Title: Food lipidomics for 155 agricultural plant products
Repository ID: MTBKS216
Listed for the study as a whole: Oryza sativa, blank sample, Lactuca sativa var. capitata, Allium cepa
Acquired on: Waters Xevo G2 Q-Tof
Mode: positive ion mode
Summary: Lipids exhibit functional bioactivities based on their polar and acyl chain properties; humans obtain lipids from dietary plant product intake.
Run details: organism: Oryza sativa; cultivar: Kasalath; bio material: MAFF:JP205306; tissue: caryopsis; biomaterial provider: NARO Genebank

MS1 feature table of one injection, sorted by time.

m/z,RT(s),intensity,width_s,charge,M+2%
213.1468,664,6.3e2,3,-,-
149.0213,665,1.4e3,3,-,-
1006.8933,665,5.9e2,3,-,-
195.1220,665,9.4e2,11,-,-
155.1106,665,8.7e2,2,-,-
205.0876,665,7.4e2,22,-,-
874.7804,665,7.3e2,7,-,-
123.0813,665,6.0e2,3,-,-
279.1559,666,1.7e3,11,-,-
900.8040,666,7.5e2,1,-,-
213.1152,666,7.1e2,4,-,-
103.1140,666,6.4e2,3,-,-
941.8368,666,8.9e2,8,-,-
1042.9586,666,8.0e2,3,-,-
450.3475,666,6.2e2,5,-,-
155.1065,666,7.5e2,7,-,-
153.0915,666,6.4e2,4,-,-
420.3204,666,1.4e3,12,-,-
477.3707,666,8.8e2,3,-,-
444.4081,666,8.0e2,4,-,-
876.7825,666,6.3e2,3,-,-
190.9565,667,1.5e3,3,-,-
939.9014,667,9.0e2,2,-,-
371.3122,667,8.3e2,6,-,-
902.8162,667,6.4e2,10,1,-
185.1244,667,6.0e2,3,-,-
444.3943,668,9.2e2,4,-,-
139.0425,668,6.3e2,2,-,-
874.7934,668,6.1e2,5,-,-
171.1036,668,7.8e2,6,-,-
967.8950,669,1.3e3,3,-,-
449.3344,669,1.1e3,4,-,-
199.1699,669,6.8e2,5,-,-
167.0329,669,6.2e2,5,-,-
130.1587,669,5.9e2,5,-,-
1006.9129,669,9.5e2,4,-,-
1078.9946,669,8.8e2,6,-,-
211.1310,669,6.1e2,6,-,-
149.0203,670,1.4e3,8,-,-
957.8253,670,1.1e3,5,-,-
1127.0410,670,6.8e2,6,-,-
984.8420,671,1.6e3,8,1,-
1033.9505,671,1.0e3,4,-,-
1127.0692,671,9.6e2,7,-,-
983.8639,671,8.5e2,7,-,-
983.8262,673,1.5e3,7,1,-
977.9238,673,1.5e3,17,-,-
1079.9796,673,6.2e2,5,-,-
978.9115,673,1.0e3,5,-,-
1032.9611,673,9.3e2,8,-,-
102.0915,673,7.6e2,9,-,-
1031.9397,675,1.3e3,6,1,-
427.3666,675,1.2e3,5,-,-
182.1929,675,1.0e3,7,-,-
187.1299,675,7.2e2,5,-,-
1059.9608,676,1.1e3,8,1,-
226.1838,676,8.7e2,6,-,-
1106.0043,676,7.9e2,7,-,-
1058.9638,677,1.0e3,11,-,-
309.2261,677,7.9e2,8,-,-
988.7203,677,6.0e2,11,-,-
1044.9617,678,1.2e3,7,-,-
103.1146,678,1.0e3,8,-,-
207.1593,678,9.1e2,3,-,-
1104.9940,679,9.1e2,11,-,-
195.1262,679,7.1e2,3,-,-
111.0806,679,6.4e2,6,-,-
371.3097,680,7.6e2,3,-,-
193.1438,681,1.0e3,18,-,-
444.4007,681,6.1e2,4,-,-
169.0883,682,9.2e2,42,-,-
427.3702,682,1.3e3,7,-,-
156.1121,682,8.8e2,5,-,-
1019.8774,683,1.2e3,5,-,-
1041.9512,683,9.1e2,7,-,-
1040.9730,683,5.8e2,6,-,-
193.1416,684,1.2e3,6,-,-
876.7843,684,9.6e2,3,-,-
444.4047,684,7.9e2,3,-,-
1055.9663,685,1.6e3,9,-,-
1042.9775,686,6.4e2,5,-,-
227.1326,687,9.9e2,8,-,-
1028.9576,687,9.5e2,6,-,-
1020.8992,688,1.2e3,8,-,-
950.9043,688,9.3e2,3,-,-
371.3170,688,1.4e3,6,-,-
1056.9767,688,1.1e3,10,-,-
183.1032,688,1.0e3,11,-,-
978.9311,688,8.6e2,3,-,-
444.4073,690,7.7e2,6,-,-
413.2642,690,7.4e2,3,-,-
428.3808,690,6.8e2,8,-,-
147.9277,690,1.4e3,2,-,-
1029.9582,690,9.2e2,4,-,-
874.7819,690,7.6e2,2,-,-
207.1633,690,6.7e2,3,-,-
139.0505,690,6.0e2,2,-,-
117.0960,690,8.2e2,3,-,-
102.0896,690,7.3e2,3,-,-
850.7954,690,6.1e2,3,-,-
157.0840,690,1.1e3,2,-,-
167.1052,691,8.3e2,3,-,-
157.0866,691,7.6e2,2,-,-
338.3408,691,6.6e2,3,-,-
988.9330,691,1.2e3,2,-,-
183.1013,691,9.5e2,2,-,-
128.1060,691,6.1e2,2,-,-
103.1124,691,1.6e3,4,-,-
978.9203,691,1.5e3,2,-,-
207.1572,691,7.8e2,3,-,-
848.7627,691,6.2e2,3,-,-
205.0843,692,9.1e2,3,-,-
111.0858,692,8.1e2,1,-,-
171.1494,692,1.4e3,21,-,-
151.0944,692,6.3e2,4,-,-
116.1051,692,6.1e2,1,-,-
253.1364,692,7.6e2,2,-,-
1007.8848,692,6.8e2,3,-,-
1017.9284,693,1.0e3,2,-,-
245.1391,693,7.4e2,2,-,-
255.1519,693,1.1e3,2,-,-
371.3118,693,1.0e3,2,1,-
1015.9661,693,1.2e3,2,-,-
293.2005,693,6.1e2,2,-,-
183.1071,694,7.0e2,3,-,-
185.1173,694,7.5e2,2,-,-
171.1019,694,5.9e2,2,-,-
211.1341,694,1.3e3,1,-,-
157.0867,694,6.2e2,5,-,-
139.0444,694,8.3e2,1,-,-
900.7936,694,7.1e2,2,-,-
876.8017,694,6.7e2,3,-,-
227.1284,695,1.0e3,27,-,-
1014.9541,695,7.8e2,2,-,-
371.3179,695,9.6e2,5,-,-
427.3924,695,9.1e2,3,-,-
1043.9753,695,8.8e2,2,-,-
293.1681,695,6.6e2,2,-,-
142.1226,696,6.6e2,1,-,-
139.0405,696,7.9e2,1,-,-
1007.8974,696,6.9e2,2,-,-
1042.9591,696,6.7e2,2,-,-
169.0865,696,1.6e3,7,-,-
902.8144,697,7.4e2,2,-,-
433.3277,697,6.8e2,1,-,-
1004.9596,697,1.3e3,3,-,-
311.1722,697,6.2e2,2,-,-
1044.9721,697,6.2e2,2,-,-
255.1163,697,6.0e2,2,-,-
399.3435,698,1.3e3,16,-,-
255.1581,698,6.1e2,2,-,-
400.3465,698,9.6e2,2,-,-
413.2656,698,8.2e2,7,-,-
156.1153,698,6.3e2,2,-,-
260.1453,698,6.2e2,2,-,-
267.1582,699,7.6e2,2,-,-
1004.9469,699,1.3e3,2,1,-
199.1695,699,7.9e2,2,-,-
227.2095,699,1.1e3,1,-,-
293.1752,699,7.7e2,3,-,-
876.7987,699,7.4e2,2,-,-
477.3691,699,6.3e2,4,-,-
151.0976,700,9.7e2,27,-,-
127.1132,700,7.1e2,2,-,-
444.4040,700,1.7e3,3,1,-
449.3447,700,1.1e3,3,1,-
874.8044,700,1.2e3,1,-,-
207.1550,700,9.5e2,2,-,-
1040.9706,700,1.5e3,2,-,-
211.1331,700,8.8e2,4,-,-
309.2182,700,8.6e2,2,-,-
477.3603,700,6.4e2,2,-,-
420.3175,701,1.6e3,28,1,18
269.1358,701,9.1e2,2,-,-
428.3775,701,6.6e2,2,-,-
1028.9626,701,6.3e2,3,-,-
287.2226,701,1.0e3,2,-,-
1003.9247,702,1.0e3,2,-,-
399.3503,702,9.9e2,3,-,-
227.0924,702,8.6e2,2,-,-
991.9537,702,9.1e2,2,-,-
129.0964,702,1.0e3,2,-,-
1055.9735,702,5.9e2,1,-,-
193.1414,702,1.2e3,4,-,-
393.2876,702,7.0e2,2,-,-
155.1086,702,6.6e2,3,-,-
169.0837,703,1.1e3,3,-,-
171.1519,703,1.0e3,2,-,-
1028.9537,703,8.2e2,2,-,-
114.0927,703,5.9e2,3,-,-
413.2618,703,8.1e2,2,-,-
1003.9624,703,1.0e3,2,-,-
195.1256,703,8.8e2,1,-,-
902.8185,703,8.4e2,3,-,-
255.1590,703,6.9e2,3,-,-
193.1454,704,1.1e3,2,-,-
167.1081,704,6.0e2,4,-,-
169.0859,704,1.4e3,4,-,-
237.1726,705,8.6e2,3,-,-
444.4086,705,8.2e2,8,-,-
